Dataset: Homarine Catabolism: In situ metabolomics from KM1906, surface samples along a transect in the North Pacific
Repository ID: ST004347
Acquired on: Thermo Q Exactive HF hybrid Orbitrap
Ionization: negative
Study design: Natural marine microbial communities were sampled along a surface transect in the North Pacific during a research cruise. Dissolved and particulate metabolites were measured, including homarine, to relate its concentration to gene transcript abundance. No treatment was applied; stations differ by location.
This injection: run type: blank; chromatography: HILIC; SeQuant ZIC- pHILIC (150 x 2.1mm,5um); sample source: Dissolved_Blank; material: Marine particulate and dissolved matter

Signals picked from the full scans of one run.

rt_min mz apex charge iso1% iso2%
19.49 191.057 8.5e4 - - -
19.49 158.046 6.6e4 - - -
19.49 135.019 5.1e4 - - -
19.49 152.035 4.7e4 - - -
19.50 201.078 7.9e4 - - -
19.50 210.078 6.5e4 - - -
19.55 313.931 9.8e4 - - -
19.55 123.967 4.1e4 - - -
19.57 211.912 3.5e5 - - -
19.57 212.234 2.3e5 - - -
19.57 380.863 8.8e4 - - -
19.57 61.970 7.2e4 - - -
19.58 220.936 7.3e4 - - -
19.60 133.040 1.6e5 - - -
19.60 216.089 1.2e5 - - -
19.60 134.071 1.1e5 - - -
19.60 117.928 7.7e4 - - -
19.60 204.088 6.9e4 - - -
19.60 162.078 5.9e4 - - -
19.61 66.009 3.4e5 - - -
19.61 124.051 2.6e5 - - -
19.61 162.066 2.3e5 - - -
19.61 90.009 2.1e5 - - -
19.61 177.078 1.8e5 - - -
19.61 152.046 1.6e5 - - -
19.61 458.840 9.4e4 - - -
19.61 160.062 9.0e4 - - -
19.61 193.073 8.7e4 - - -
19.61 188.057 7.6e4 - - -
19.61 100.003 7.3e4 - - -
19.61 76.987 7.2e4 - - -
19.61 132.019 6.8e4 - - -
19.61 191.093 6.7e4 - - -
19.61 112.998 6.4e4 - - -
19.61 244.906 5.8e4 - - -
19.63 65.997 2.9e5 - - -
19.63 98.035 6.1e4 - - -
19.64 115.003 7.0e4 - - -
19.66 109.941 5.8e4 - - -
19.66 228.050 5.5e4 - - -
19.67 227.033 1.0e5 - - -
19.67 191.057 6.9e4 - - -
19.67 297.917 4.7e4 - - -
19.69 420.855 6.9e4 - - -
19.69 117.091 5.2e4 - - -
19.71 150.937 7.3e4 - - -
19.72 63.961 6.3e4 - - -
19.72 154.061 6.3e4 - - -
19.75 174.067 1.1e5 - - -
19.75 151.050 7.2e4 - - -
19.77 224.915 6.1e4 - - -
19.77 61.037 5.4e4 - - -
19.80 212.240 1.1e5 - - -
19.82 61.036 8.6e4 - - -
19.82 116.079 5.8e4 - - -
19.83 157.011 7.4e4 - - -
19.83 77.968 7.2e4 - - -
19.83 117.091 6.3e4 - - -
19.85 164.082 7.3e4 - - -
19.88 152.034 5.6e4 - - -
19.88 78.966 5.2e4 - - -
19.89 174.961 5.5e4 - - -
19.91 129.030 7.4e4 - - -
19.91 124.029 5.6e4 - - -
19.91 322.886 5.3e4 - - -
19.92 124.051 3.4e5 - - -
19.92 93.008 3.1e5 - - -
19.92 121.040 3.0e5 - - -
19.92 133.051 2.8e5 - - -
19.92 108.019 2.7e5 - - -
19.92 149.046 2.7e5 - - -
19.92 138.066 2.3e5 - - -
19.92 119.024 2.2e5 - - -
19.92 187.062 2.2e5 - - -
19.92 202.073 1.5e5 - - -
19.92 172.062 1.5e5 - - -
19.92 174.067 1.1e5 - - -
19.92 184.062 1.0e5 - - -
19.92 193.073 1.0e5 - - -
19.92 178.061 9.8e4 - - -
19.92 203.093 9.5e4 - - -
19.92 119.060 9.2e4 - - -
19.92 117.018 8.9e4 - - -
19.92 188.057 8.6e4 - - -
19.92 104.024 8.5e4 - - -
19.92 158.046 8.3e4 - - -
19.92 156.056 8.3e4 - - -
19.92 204.088 8.2e4 - - -
19.92 225.089 7.3e4 - - -
19.92 176.082 7.2e4 - - -
19.92 110.024 7.0e4 - - -
19.92 174.078 6.7e4 - - -
19.92 196.062 6.5e4 - - -
19.92 149.035 6.3e4 - - -
19.92 100.003 5.2e4 - - -
19.94 191.057 1.0e5 - - -
19.94 183.067 8.0e4 - - -
19.94 228.089 7.9e4 - - -
19.94 280.903 7.7e4 - - -
19.96 458.840 7.0e4 - - -
19.96 123.937 3.9e4 - - -
19.96 116.034 3.7e4 - - -
19.97 165.018 7.5e4 - - -
19.97 147.030 5.2e4 - - -
19.97 107.049 4.6e4 - - -
19.99 138.030 1.5e5 - - -
19.99 108.039 9.0e4 - - -
19.99 61.036 8.8e4 - - -
19.99 151.062 8.2e4 - - -
19.99 220.084 5.9e4 - - -
19.99 115.029 5.9e4 - - -
20.02 61.001 3.1e5 - - -
20.02 113.060 6.1e4 - - -
20.03 117.091 6.6e4 - - -
20.05 76.987 1.5e5 - - -
20.05 233.924 9.8e4 - - -
20.05 216.921 5.4e4 - - -
20.08 297.918 7.6e4 - - -
20.08 93.017 5.3e4 - - -
20.10 175.062 3.5e5 - - -
20.10 179.057 1.1e5 - - -
20.10 210.078 1.0e5 - - -
20.10 89.013 8.8e4 - - -
20.10 205.073 8.3e4 - - -
20.10 164.082 8.2e4 - - -
20.10 199.062 5.8e4 - - -
20.10 140.965 5.3e4 - - -
20.10 174.946 4.8e4 - - -
20.13 61.018 3.3e5 - - -
20.13 212.240 1.2e5 - - -
20.13 61.969 8.7e4 - - -
20.13 102.055 8.1e4 - - -
20.13 158.943 5.2e4 - - -
20.14 212.235 2.7e5 - - -
20.14 115.003 5.0e4 - - -
20.16 272.922 4.5e4 - - -
20.17 420.855 7.1e4 - - -
20.17 78.966 4.9e4 - - -
20.19 76.987 8.4e4 - - -
20.19 224.915 7.4e4 - - -
20.19 151.062 7.3e4 - - -
20.19 436.858 5.5e4 - - -
20.21 204.913 9.6e4 - - -
20.21 165.041 5.0e4 - - -
20.24 246.930 6.1e4 - - -
20.24 99.044 5.8e4 - - -
20.25 117.091 7.9e4 - - -
20.25 184.937 6.1e4 - - -
20.27 268.925 8.9e4 - - -
20.27 112.998 7.7e4 - - -
20.27 458.840 7.4e4 - - -
20.27 146.097 6.9e4 - - -
20.27 170.027 5.9e4 - - -
20.30 61.036 7.8e4 - - -
20.30 172.007 5.6e4 - - -
20.31 133.059 1.0e5 - - -
20.31 174.067 9.8e4 - - -
20.31 162.078 6.7e4 - - -
20.31 328.925 6.1e4 - - -
20.33 183.102 6.8e4 - - -
20.34 93.017 6.5e4 - - -
20.34 109.941 6.2e4 - - -
20.34 84.027 4.6e4 - - -
20.36 89.013 9.1e4 - - -
20.38 228.089 7.9e4 - - -
20.38 140.977 7.7e4 - - -
20.39 61.998 2.4e5 - - -
20.39 114.019 1.4e5 - - -
20.42 74.992 7.2e4 - - -
20.42 182.057 4.7e4 - - -
20.44 71.013 9.6e4 - - -
20.45 244.906 1.0e5 - - -
20.45 233.924 8.0e4 - - -
20.45 115.003 5.1e4 - - -
20.47 189.078 3.5e5 - - -
20.47 82.040 3.2e5 - - -
20.47 125.035 3.1e5 - - -
20.47 93.008 3.1e5 - - -
20.47 149.046 3.1e5 - - -
20.47 97.040 3.0e5 - - -
20.47 121.040 3.0e5 - - -
20.47 147.067 2.9e5 - - -
20.47 162.066 2.9e5 - - -
20.47 111.055 2.9e5 - - -
20.47 119.024 2.9e5 - - -
20.47 90.009 2.9e5 - - -
20.47 146.071 2.5e5 - - -
20.47 133.040 2.5e5 - - -
20.47 152.046 2.4e5 - - -
20.47 186.078 2.4e5 - - -
20.47 187.062 2.2e5 - - -
20.47 202.073 2.2e5 - - -
20.47 164.046 2.1e5 - - -
20.47 138.066 2.1e5 - - -
20.47 161.046 2.1e5 - - -
20.47 172.062 2.0e5 - - -
20.47 99.019 1.9e5 - - -
20.47 178.061 1.8e5 - - -
20.47 146.035 1.8e5 - - -
20.47 69.008 1.8e5 - - -
20.47 140.046 1.8e5 - - -
20.47 173.083 1.7e5 - - -
20.47 94.029 1.7e5 - - -
20.47 198.078 1.6e5 - - -
20.47 191.057 1.6e5 - - -
20.47 184.062 1.5e5 - - -
20.47 190.073 1.4e5 - - -
20.47 150.030 1.4e5 - - -
20.47 158.046 1.3e5 - - -
20.47 205.073 1.3e5 - - -
20.47 188.057 1.3e5 - - -
20.47 151.050 1.2e5 - - -
20.47 100.039 1.1e5 - - -
20.47 157.011 1.1e5 - - -
20.47 135.055 1.1e5 - - -
20.47 104.024 1.1e5 - - -
20.47 179.057 1.0e5 - - -
20.47 176.046 9.7e4 - - -
20.47 149.035 9.4e4 - - -
20.47 155.045 9.4e4 - - -
20.47 159.030 9.0e4 - - -
20.47 137.046 8.9e4 - - -
20.47 225.089 8.7e4 - - -
20.47 72.008 7.9e4 - - -
20.47 88.003 7.4e4 - - -
20.47 200.094 7.2e4 - - -
20.47 77.968 6.3e4 - - -
20.47 135.019 5.7e4 - - -
20.48 160.051 1.8e5 - - -
20.48 193.073 1.5e5 - - -
20.48 84.019 1.5e5 - - -
20.48 76.003 1.1e5 - - -
20.48 201.078 1.1e5 - - -
20.48 164.082 1.1e5 - - -
20.48 120.019 1.0e5 - - -
20.48 110.024 8.4e4 - - -
20.48 204.089 8.2e4 - - -
20.48 203.093 7.4e4 - - -
20.48 191.093 7.0e4 - - -
20.48 169.051 6.6e4 - - -
20.48 151.062 6.4e4 - - -
20.48 176.082 5.8e4 - - -
20.48 94.040 5.7e4 - - -
20.50 185.083 9.1e4 - - -
20.50 100.003 7.1e4 - - -
20.50 206.950 6.3e4 - - -
20.50 217.073 6.3e4 - - -
20.50 244.084 5.6e4 - - -
20.52 98.035 1.3e5 - - -
20.52 112.039 8.0e4 - - -
20.52 283.630 7.7e4 - - -
20.52 156.056 6.8e4 - - -
20.52 203.057 6.3e4 - - -
20.52 152.035 6.0e4 - - -
20.52 167.057 5.6e4 - - -
20.52 420.855 5.4e4 - - -
20.53 98.024 3.2e5 - - -
20.53 66.009 3.1e5 - - -
20.53 86.024 2.9e5 - - -
20.53 65.997 2.6e5 - - -
20.53 108.019 2.4e5 - - -
20.53 111.019 1.8e5 - - -
20.53 76.987 1.4e5 - - -
20.53 227.029 1.1e5 - - -
20.53 108.056 9.9e4 - - -
20.53 61.037 7.8e4 - - -
20.53 135.067 7.7e4 - - -
20.53 140.977 5.1e4 - - -
20.55 166.061 2.1e5 - - -
20.55 72.992 1.2e5 - - -
20.55 135.030 8.1e4 - - -
20.56 173.046 1.6e5 - - -
20.56 134.071 1.2e5 - - -
20.56 216.089 1.2e5 - - -
20.56 196.062 7.9e4 - - -
20.56 124.001 5.9e4 - - -
20.58 85.028 1.5e5 - - -
20.58 160.062 7.8e4 - - -
20.58 128.034 6.9e4 - - -
20.59 116.024 1.6e5 - - -
20.59 96.987 7.1e4 - - -
20.59 63.961 6.9e4 - - -
20.62 216.921 7.4e4 - - -
20.64 123.956 4.6e4 - - -
20.66 135.035 7.1e4 - - -
20.69 196.935 8.2e4 - - -
20.69 77.968 5.8e4 - - -
20.69 109.941 4.3e4 - - -
20.70 151.050 7.2e4 - - -
20.70 204.088 5.6e4 - - -
20.72 61.115 2.2e5 - - -
20.72 119.060 8.6e4 - - -
20.72 140.977 4.7e4 - - -
20.73 110.024 7.0e4 - - -
20.73 228.088 6.8e4 - - -
20.73 118.941 6.5e4 - - -
20.73 152.034 4.6e4 - - -
20.73 310.878 4.2e4 - - -
20.75 129.055 1.1e5 - - -
20.75 235.121 6.8e4 - - -
20.78 228.070 2.2e5 - - -
20.78 195.906 7.1e4 - - -
20.78 314.887 5.4e4 - - -
20.78 272.884 5.2e4 - - -
20.79 244.906 7.5e4 - - -
20.79 113.060 7.4e4 - - -
20.79 220.936 5.6e4 - - -
20.79 436.858 5.0e4 - - -
20.81 458.839 5.8e4 - - -
20.81 63.961 5.3e4 - - -
20.84 398.873 8.2e4 - - -
20.86 212.235 2.1e5 - - -
20.86 152.035 5.9e4 - - -
20.87 143.070 8.2e4 - - -
20.87 195.939 6.6e4 - - -
20.89 211.912 2.9e5 - - -
20.89 185.082 7.2e4 - - -
20.89 115.003 7.0e4 - - -
20.89 158.046 6.1e4 - - -
20.89 61.970 5.9e4 - - -
20.89 283.629 5.9e4 - - -
20.90 212.241 1.2e5 - - -
20.90 228.050 6.8e4 - - -
20.93 117.091 6.7e4 - - -
20.95 165.041 7.9e4 - - -
20.95 154.061 7.6e4 - - -
20.95 135.035 6.9e4 - - -
20.95 118.941 4.9e4 - - -
20.95 132.019 4.6e4 - - -
20.95 135.019 4.4e4 - - -
20.97 123.019 1.3e5 - - -
20.97 178.061 1.1e5 - - -
20.97 191.057 1.1e5 - - -
20.97 179.057 9.2e4 - - -
20.97 89.013 8.6e4 - - -
20.97 98.035 8.1e4 - - -
20.97 400.868 4.9e4 - - -
20.97 196.062 4.9e4 - - -
20.98 227.030 9.8e4 - - -
20.98 174.962 8.8e4 - - -
20.98 140.977 7.1e4 - - -
20.98 93.018 5.1e4 - - -
21.00 146.097 8.2e4 - - -
21.00 328.925 7.7e4 - - -
21.00 185.083 7.5e4 - - -
21.00 110.024 7.0e4 - - -
21.00 147.030 6.3e4 - - -
21.00 216.921 5.8e4 - - -
21.00 115.014 5.5e4 - - -
21.00 61.009 4.8e4 - - -
21.01 225.089 4.9e4 - - -
21.03 74.992 7.9e4 - - -
21.03 72.008 6.8e4 - - -
21.03 115.003 6.6e4 - - -
21.03 210.078 6.3e4 - - -
21.03 94.004 4.9e4 - - -
21.04 111.055 2.7e5 - - -
21.04 205.073 8.3e4 - - -
21.04 193.073 8.3e4 - - -
21.04 234.921 6.8e4 - - -
21.04 162.078 6.8e4 - - -
21.04 141.030 6.7e4 - - -
21.06 115.039 2.0e5 - - -
21.06 76.987 1.2e5 - - -
21.06 143.070 8.3e4 - - -
21.06 129.030 8.3e4 - - -
21.06 88.003 8.2e4 - - -
21.06 87.019 7.1e4 - - -
21.06 113.060 5.5e4 - - -
21.07 151.050 6.8e4 - - -
21.07 215.082 5.2e4 - - -
21.09 156.907 1.1e5 - - -
21.09 107.049 7.7e4 - - -
21.09 123.935 4.2e4 - - -
21.10 76.003 6.9e4 - - -
21.10 158.943 6.8e4 - - -
21.10 191.093 6.6e4 - - -
21.12 249.977 8.3e4 - - -
21.12 150.937 7.1e4 - - -
21.12 283.630 7.0e4 - - -
21.12 94.004 6.0e4 - - -
21.12 141.066 5.3e4 - - -
21.14 398.873 7.1e4 - - -
21.14 183.067 6.4e4 - - -
21.14 77.968 6.2e4 - - -
21.14 215.082 5.2e4 - - -
21.14 146.054 4.4e4 - - -
21.15 124.004 4.4e4 - - -
21.17 108.056 1.2e5 - - -
21.17 174.067 8.3e4 - - -
21.17 228.089 7.6e4 - - -
21.17 188.057 6.3e4 - - -
21.20 112.039 5.9e4 - - -
21.21 129.091 1.9e5 - - -
21.21 203.093 7.9e4 - - -
21.21 165.019 5.4e4 - - -
21.24 199.170 9.7e4 - - -
21.24 206.950 6.5e4 - - -
21.24 297.918 5.5e4 - - -
21.26 220.936 7.5e4 - - -
